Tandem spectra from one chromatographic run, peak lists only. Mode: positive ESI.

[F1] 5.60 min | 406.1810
       m/z  Intensity
    85.066          4
    89.066          5
   179.040          5
   188.074          4
   193.127          3
   220.085          6
   224.151          3
   231.995          8
   241.945          5
   249.147          5
   251.168          4
   262.070          4
   265.211          4
   268.260          6
   269.176          4
   271.252          5
   287.078          4
   287.999          4
   310.118          3
   325.721          3
   330.049          5
   371.909          4
   372.207          3
   377.741          5
   382.179          3
   388.120          3
   388.181        100
   389.189         18
   391.184          7
   393.829          4
   394.797          5
   404.248          3
   404.278          4

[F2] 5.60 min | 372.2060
       m/z  Intensity
   147.059          5
   162.019        100
   163.017          4
   182.026          3
   196.953          3
   254.244          7
   261.098          5
   264.157          5
   264.993          1
   268.263         13
   321.012          4
   352.285          2
   352.724          4
   354.904          3
   355.218          3
   360.275          3
   362.172          3
   366.692          1
   370.250          3

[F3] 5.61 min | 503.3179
       m/z  Intensity
    89.058         52
   101.057         15
   103.075         49
   117.090        100
   125.087         20
   129.104         15
   131.107         17
   133.084         41
   147.100         49
   149.114         13
   151.097         14
   165.104         15
   177.121         15
   198.135         17
   234.984         16
   261.104         13
   262.072         13
   270.088         14
   279.184         15
   298.675         16
   299.185         14
   310.194         15
   311.210         20
   329.199         18
   388.175         17
   396.832         19
   403.268         18
   442.466         13
   458.798         18
   481.299         14
   481.500         21
   493.228         20
   501.279         13

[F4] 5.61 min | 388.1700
       m/z  Intensity
   195.093         71
   197.113         47
   226.971         47
   231.049         46
   245.046         38
   254.258         48
   255.253         52
   259.127         42
   265.863         84
   268.260        100
   274.153         52
   274.896         43
   285.196         45
   295.361         70
   298.204         32
   307.108         44
   307.169         50
   325.280         69
   327.113         37
   328.923         76
   330.143         80
   341.859         93
   345.244         46
   346.178         51
   350.858         51
   353.888         38
   356.034         12
   369.152         34
   370.880         47
   371.158         19
   374.203         42
   385.131         65
   386.332         56

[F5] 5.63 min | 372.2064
       m/z  Intensity
   162.019        100
   163.207          3
   173.073         12
   180.027          9
   181.119          8
   193.998          5
   201.005         10
   205.042          5
   240.864          9
   246.158          3
   248.237          2
   252.143          4
   254.256          7
   255.231          3
   258.278          4
   261.100          5
   268.266         22
   269.255          8
   285.351          2
   288.988          8
   290.897          6
   291.160         11
   293.205         18
   316.145         11
   335.110          5
   335.162         10
   358.754          2
   359.050         10
   361.690         11
   363.143          2
   370.187          7

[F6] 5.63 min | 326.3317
       m/z  Intensity
   140.001         53
   197.047         46
   212.987        100
   214.918         52
   227.054         46
   254.245         35
   255.129         33
   263.057         43
   264.158         44
   266.219         41
   307.199         40
   316.149         52
   324.317         48

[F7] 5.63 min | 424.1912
       m/z  Intensity
    95.087          7
   113.058          9
   143.980          9
   201.045          9
   209.004          6
   217.067          8
   235.888          8
   258.994          9
   268.859          8
   269.071          7
   273.183          7
   320.295         62
   320.894          8
   323.182          9
   324.898          7
   325.099          9
   330.235          7
   339.663          8
   345.052          8
   364.251          8
   366.129          9
   374.817          8
   378.712          9
   388.181         35
   388.452          6
   389.188         22
   389.841          8
   397.208         10
   403.148          7
   404.246          7
   406.192        100
   407.198         12
   408.192         11
   409.184          6
   413.836         11
   417.992          7

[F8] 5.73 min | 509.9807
       m/z  Intensity
    87.046         41
    99.046         38
   161.119        100
   163.111         44
   177.117         52
   187.114         47
   191.128         44
   219.074         35
   233.074         35
   237.106         37
   267.182         33
   273.101         40
   275.250         36
   277.100         33
   280.199         34
   337.141         32
   353.250         51
   369.157         39
   373.275         34
   406.959         35
   422.669         59
   426.844         35
   440.130         35
   450.297         48
   451.999         50
   462.087         35
   472.857         36
   475.246         38
   475.318         38
   489.478         37
   495.224         35
   495.327         36
   507.305         66
   507.491         56
   507.521         37
   508.328         52

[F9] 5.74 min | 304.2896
       m/z  Intensity
    91.051         38
   126.076         14
   147.116         23
   155.103         15
   200.091         20
   212.237        100
   212.919         17
   213.235         11
   228.066         12
   243.111         27
   255.097         21
   261.149          8
   267.079         15
   277.002         17
   285.274          9

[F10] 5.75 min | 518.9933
       m/z  Intensity
    95.083         26
   103.082         27
   111.081         24
   117.089         23
   131.065         20
   133.085         24
   147.099         44
   176.026         21
   177.112         54
   179.107         23
   185.129         20
   189.111         25
   205.149         20
   240.125         30
   241.142         20
   244.164         20
   245.069         20
   263.075         23
   271.150         27
   308.921         21
   351.206         31
   358.852         20
   368.455         29
   369.270         25
   387.239         22
   413.297         25
   456.943         22
   498.501         49
   499.164         20
   507.494         33
   507.890         27
   511.775         41
   516.282         26
   516.323         24
   516.370         34
   517.316        100

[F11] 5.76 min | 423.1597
       m/z  Intensity
   103.061          4
   143.106          4
   175.098          4
   203.044          3
   224.970          5
   226.122          4
   237.009          4
   240.985          5
   245.070          3
   258.995          5
   259.998          5
   260.090          4
   277.003          3
   278.011          3
   278.994          3
   284.178          6
   295.006          4
   298.146          6
   319.164          3
   349.217          3
   351.130         23
   357.156          7
   369.139         11
   370.136          6
   378.027          4
   387.147         24
   396.149          4
   405.161        100
   405.346          4
   406.159         22
   407.169         11
   407.241          3
   411.482          6
   413.320          3
   415.728          4
   421.122          5

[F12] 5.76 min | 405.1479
       m/z  Intensity
   134.088         47
   140.063         35
   205.068         29
   209.084         29
   222.968         28
   233.146         30
   241.104         41
   241.212         29
   251.093         29
   252.068         30
   277.003         36
   282.012         40
   296.171         29
   297.099         32
   303.350         46
   328.928         32
   329.132         60
   329.191         27
   347.169         33
   351.131         82
   352.129         46
   357.234         32
   368.877         46
   385.272         37
   387.154        100
   387.354         29
   388.151         51
   389.179         29
   390.188         39
   393.748         41
   395.859         66
   396.697         50
   397.996         34

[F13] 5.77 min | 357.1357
       m/z  Intensity
   125.097         57
   147.042         32
   164.113         33
   179.107         43
   181.049         35
   208.953         25
   239.174         40
   255.227         40
   261.939         45
   263.081         19
   265.107         13
   270.242         34
   270.275         14
   282.266         40
   296.227         51
   312.835         26
   338.192         48
   338.224         47
   338.911         37
   355.156        100
   355.313         31

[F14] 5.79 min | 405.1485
       m/z  Intensity
   107.082         21
   156.957         22
   178.080         33
   192.042         29
   195.068         40
   211.025         33
   218.048         23
   219.142         39
   222.967         29
   243.171         17
   260.146         41
   261.171         24
   269.176         35
   270.247         30
   272.247         18
   277.010         31
   290.146         35
   303.160         66
   304.165         18
   305.035         29
   305.203         56
   306.198         25
   323.186         38
   324.847         35
   333.065         23
   341.120         20
   351.130         19
   352.120         35
   367.152         36
   369.139         41
   370.877         28
   385.152        100
   387.155         55
   387.383         20
   389.141         27
   399.151         31

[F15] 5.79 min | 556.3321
       m/z  Intensity
    89.061         55
    90.063         58
    93.071         41
   103.070         88
   117.055         50
   117.088        100
   118.087         36
   131.069         51
   133.087         88
   135.100         35
   147.099         39
   178.135         34
   196.124         58
   205.146         37
   219.162         46
   238.148         38
   239.142         37
   245.137         34
   249.138         35
   249.166         35
   253.026         39
   259.075         49
   289.681         40
   293.135         44
   308.158         34
   422.247         43
   474.275         41
   521.378         37
   545.262         37
   553.260         38
   553.845         38
   554.433         39
   554.821         42

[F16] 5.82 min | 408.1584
       m/z  Intensity
    99.056         17
   119.100         16
   151.108         18
   177.083         28
   199.149         30
   204.152         11
   223.071         24
   225.150         19
   231.046         13
   241.138         18
   243.169         20
   245.065         18
   252.116         18
   260.990         18
   261.169         37
   268.071         13
   269.169         20
   273.192         36
   282.098         21
   287.190         18
   293.155         21
   303.157         43
   325.167         22
   344.194         18
   345.142         18
   358.896         13
   362.835         16
   367.143         44
   368.152         39
   385.159        100
   386.156         32
   388.147         13
   389.183         17
   390.286         19
   404.874         15
   405.161         24

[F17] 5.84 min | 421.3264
       m/z  Intensity
   127.052         21
   133.101         22
   253.158          9
   266.002          4
   273.004         10
   276.187         14
   277.003          3
   295.219         15
   295.674         17
   296.290         19
   296.925          4
   297.293         15
   313.162         17
   318.267         13
   320.302         22
   328.115         22
   341.226         10
   343.388          4
   344.185         20
   347.181         19
   350.894          7
   351.133         28
   351.186          7
   363.335         58
   367.152         11
   369.143         33
   385.157         14
   387.140         12
   388.851          7
   397.172          9
   399.182         19
   405.159        100
   405.877         16
   406.165         10
   412.049         20
   419.272         10

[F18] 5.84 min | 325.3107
       m/z  Intensity
    98.856         14
   129.052         74
   188.096         81
   191.019         19
   191.100         57
   227.057        100
   237.219         61
   257.144         92
   299.896         55
   307.185         76

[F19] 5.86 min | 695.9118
       m/z  Intensity
    89.059         44
   103.077         37
   107.084         50
   117.093         77
   133.086         72
   137.097         27
   145.099         23
   161.118         31
   179.115         24
   219.158         25
   227.169         28
   253.173         36
   257.089         24
   259.097         24
   283.258         23
   287.054         24
   299.189         24
   323.205         28
   331.207         26
   390.811         44
   404.236         29
   408.213         22
   409.189         23
   410.768         24
   418.363         24
   433.249         24
   466.312         24
   491.316         22
   525.234         22
   563.380         27
   601.258         24
   654.404         22
   685.295         25
   692.953        100
   693.432         42
   694.372         22

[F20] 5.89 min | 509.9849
       m/z  Intensity
   103.076         45
   131.111         46
   132.105         50
   175.095         51
   175.129         42
   185.144         35
   193.137         36
   205.087         38
   219.158         33
   223.148         33
   224.104         52
   225.151         39
   229.919         44
   237.170         39
   243.902         39
   246.164         44
   263.178         45
   310.919         44
   334.106         62
   337.273         78
   357.247         44
   367.169         42
   412.674         45
   414.256         38
   424.979         38
   444.264         45
   451.499         45
   464.815         42
   498.492        100
   498.997         71
   503.758         43
   507.196         36
   507.496         38
   507.789         70
   508.007         35
   508.319         33

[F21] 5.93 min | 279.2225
       m/z  Intensity
    91.049         46
    95.085         92
    96.091         39
   105.067         25
   109.101         53
   119.084         54
   123.115         47
   127.076         47
   129.090         40
   131.085         44
   133.012         21
   137.131        100
   143.165         27
   145.104         32
   155.142         31
   160.903         43
   166.927         40
   173.131         37
   177.122         11
   177.162         21
   181.131         53
   187.146         22
   195.139         25
   209.153         32
   210.158         28
   221.912         32
   233.936         12
   262.222         30
   269.926         50
   277.207         18

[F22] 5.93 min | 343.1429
       m/z  Intensity
   105.035         20
   111.115          5
   163.074        100
   163.105          3
   164.078          8
   175.992          6
   203.165          2
   233.067          4
   242.131          6
   243.128          4
   259.205          5
   264.312          1
   282.270          5
   284.948          3
   285.159          3
   300.903          5
   317.907          8
   327.189          1
   331.196          6

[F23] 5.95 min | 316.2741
       m/z  Intensity
   106.085        100
   109.111         24
   149.129          6
   177.126         23
   203.140         14
   228.927         17
   250.133         24
   255.228         30
   260.914         53
   306.349          5
   314.242         26

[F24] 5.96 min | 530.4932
       m/z  Intensity
    89.061         44
   103.076        100
   107.067         61
   117.083         45
   131.113         54
   133.085         67
   145.103         46
   178.110         46
   183.099         52
   210.111         52
   236.980         43
   238.148         53
   281.955         71
   301.174         41
   321.173         44
   355.253         43
   361.180         48
   371.032         42
   386.267         49
   403.203         53
   406.229         54
   419.258         56
   428.693         43
   434.026         56
   451.492         44
   468.317         44
   480.477         51
   483.483         44
   507.499         99
   508.501         44
   509.510         87
   510.993         54
   511.028         85
   527.799         55
   527.982         43
   528.789         52

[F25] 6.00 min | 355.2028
       m/z  Intensity
    85.099          2
    93.071          3
   107.069        100
   108.073          6
   125.079          3
   143.094          3
   163.145          3
   169.195          3
   171.027          4
   187.027         16
   187.137          2
   188.031          3
   197.040          3
   241.202          2
   243.210          2
   243.862          3
   258.872          2
   261.218          7
   262.229          2
   263.251          2
   264.123          3
   275.255         17
   277.260          2
   289.102          1
   290.918          2
   295.218          2
   296.296          2
   299.123          2
   317.687          2
   318.049          2
   331.299          2
   335.164          2
   336.888          3
   347.201          2
   351.308          2
   353.265          3

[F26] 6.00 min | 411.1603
       m/z  Intensity
   134.976         10
   161.058         11
   178.997          8
   179.052         11
   181.158         10
   209.103         12
   221.030         11
   224.138          9
   237.111         11
   239.127         16
   241.148          9
   243.164         47
   256.088          9
   259.158         10
   261.174         17
   262.179          9
   266.127         11
   269.181         33
   280.185         11
   287.189         17
   288.187         13
   297.195          8
   305.218         10
   312.292         10
   313.208         15
   323.211          9
   324.892          9
   331.214        100
   332.224         18
   332.896          9
   349.222         10
   393.160         58
   393.666          8
   394.164         17
   402.661         10
   403.742         12

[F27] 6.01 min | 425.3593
       m/z  Intensity
   156.087          2
   172.090          3
   189.124          2
   195.998          2
   248.248          2
   265.251          2
   267.156          3
   277.870          3
   283.003          2
   304.057          2
   306.200          1
   307.264          2
   314.716          2
   316.990          1
   321.333          1
   322.310        100
   322.361          2
   323.318         19
   324.230          2
   324.320          1
   329.163          1
   334.104          2
   339.304          2
   347.187          4
   363.200          2
   368.179          2
   395.178          2
   405.304          1
   409.136          2
   411.167          1
   413.138          3
   415.006          2
   419.185          3
   423.266          1

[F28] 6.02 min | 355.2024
       m/z  Intensity
    85.099          6
    89.064          3
    95.085          5
    97.103          4
    99.040          4
   107.069        100
   107.893          1
   108.072          9
   131.078          3
   135.008          3
   151.111          3
   169.194          4
   187.026         15
   189.040          3
   205.041          4
   219.056          3
   235.163          3
   241.224          4
   253.176          3
   263.141          2
   269.957          3
   275.257         25
   276.259          3
   280.110          3
   284.087          2
   318.092          3
   320.329          2
   331.212          2
   331.301          2
   335.190          3
   338.874          3
   339.046          3
   353.118          4
   353.221          3

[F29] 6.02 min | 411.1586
       m/z  Intensity
   167.091         13
   205.102         11
   219.092         11
   223.138         21
   225.153         27
   241.146         21
   242.151         11
   243.168         24
   259.129          9
   259.162         25
   261.171         62
   262.175          9
   263.181         10
   279.184          8
   287.187         27
   288.187         12
   305.024         10
   305.194         38
   310.148         12
   313.198         13
   314.209         17
   317.085          8
   329.194         15
   331.214        100
   332.213         33
   344.928         11
   347.195          9
   349.194         11
   363.016          9
   370.892          9
   384.143          9
   390.692         14
   393.124         10
   393.162         48
   393.265          9
   409.290          9

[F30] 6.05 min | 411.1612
       m/z  Intensity
   156.906         50
   163.106         54
   189.014         52
   204.148         54
   225.154         50
   226.124         51
   235.236         81
   243.162         43
   255.196         51
   259.091         60
   259.161         67
   261.178        100
   261.919         45
   269.177         47
   287.190         45
   296.292         99
   313.227         80
   314.095         44
   315.818         58
   316.854         66
   331.229         52
   332.214         72
   336.866         60
   343.203         43
   345.171         44
   349.221         65
   351.176         44
   351.250         43
   359.863         80
   361.177         43
   368.219         43
   394.294         47
   395.351         43
   402.181         51
   409.219         50
   409.263         50

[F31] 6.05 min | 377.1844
       m/z  Intensity
    97.063         21
    99.079         15
   247.083         25
   286.108         15
   291.126         19
   297.239        100
   298.241         49
   299.072         20
   299.230         20
   299.922          3
   301.219          4
   307.847         16
   317.120         15
   329.205         16
   330.882         22
   335.057         11
   335.166         14
   340.227         12
   348.891         16
   359.208         17
   371.185         19
   374.171          2

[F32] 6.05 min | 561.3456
       m/z  Intensity
    89.075         60
    99.043         51
   118.090         72
   119.083         81
   123.074         85
   131.085         53
   131.108         52
   135.117         70
   163.109         66
   177.116         59
   183.103         65
   183.132         65
   203.014         76
   204.095         65
   210.143         63
   212.134         75
   219.060         81
   233.108         55
   249.163         60
   280.977         78
   281.104         50
   281.144         52
   292.799         80
   343.181         52
   345.222         72
   392.047         74
   415.201         52
   415.225         54
   417.219         50
   437.227         52
   443.205         64
   475.249         52
   533.567         75
   542.055         67
   559.316        100
   559.385         53

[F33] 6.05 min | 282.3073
       m/z  Intensity
   125.096         61
   147.107        100
   165.123         64
   169.121         17
   197.028         14
   209.119         67
   246.111         42
   247.057         45
   263.227         80

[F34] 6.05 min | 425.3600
       m/z  Intensity
    89.057          9
   109.063         14
   133.085         10
   209.046          8
   229.054         12
   235.138         11
   235.205         10
   251.166          6
   263.076         14
   278.042          9
   291.889         13
   292.910         14
   298.184         16
   300.915         12
   307.262         10
   310.202          7
   322.307        100
   322.795          7
   340.896         11
   341.080          5
   342.858          8
   354.019         11
   354.171         13
   365.136         19
   382.020         13
   382.202         12
   384.098         12
   385.259         10
   386.824         10
   396.992          6
   399.392         10
   400.288          9
   410.999         10
   422.987         11
   423.238         12
   423.353          5

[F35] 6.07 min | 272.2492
       m/z  Intensity
   107.084         91
   109.098        100
   115.079         63
   143.955         13
   153.127         72
   183.142         60
   195.209         63
   199.172         48
   211.202         50
   213.211         27
   216.100         38
   216.941         63
   219.204         40
   223.161         60
   232.935          8
   248.932         74
   252.964         52
   253.215         66
   255.235         96
   256.191         24
   259.140         67
   260.078         99
   262.909         31
   270.318         74

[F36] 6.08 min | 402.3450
       m/z  Intensity
   163.073          1
   270.245          2
   283.263        100
   284.265         22
   285.270          4
   297.073          1
   320.285          3

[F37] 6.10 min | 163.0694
       m/z  Intensity
   105.032        100
   106.033         48

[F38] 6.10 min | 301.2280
       m/z  Intensity
   118.081         30
   135.115         52
   137.147          3
   141.126         20
   150.130         27
   155.107         32
   191.178        100
   192.182         39
   207.050         20
   209.191         89
   210.194         20
   228.205         18
   241.076         10
   245.231         15
   250.929         11
   254.244         13
   272.924         14
   278.876         12
   283.226         85
   284.230         20
   299.170         24
   299.349         16

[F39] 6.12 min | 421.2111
       m/z  Intensity
    87.041          2
    95.085          2
   104.073          5
   127.114          3
   160.097          2
   214.053          2
   222.974          1
   223.027          1
   241.988          3
   242.980          2
   252.988          2
   259.003          1
   274.985          2
   278.104          2
   281.158          2
   319.184          3
   341.264        100
   342.266         17
   343.254          1
   353.108          2
   359.267          3
   365.145          4
   367.138          1
   379.180          2
   379.698          2
   383.157          3
   383.206          2
   399.210          2
   400.904          1
   401.166          3
   404.220          2
   405.202          1
   410.075          2
   411.211          2
   419.178         14
   419.433          1

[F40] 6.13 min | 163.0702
       m/z  Intensity
   105.032         70
   120.981         11
   144.001         31
   163.074        100

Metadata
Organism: Homo sapiens
Acquired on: maXis
Method: C18 reverse phase, ESI positive, maXis
Material: facial skin swab
Extract: ethanol-water 1:1
Clinical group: healthy
Project: Shiseido skin samples
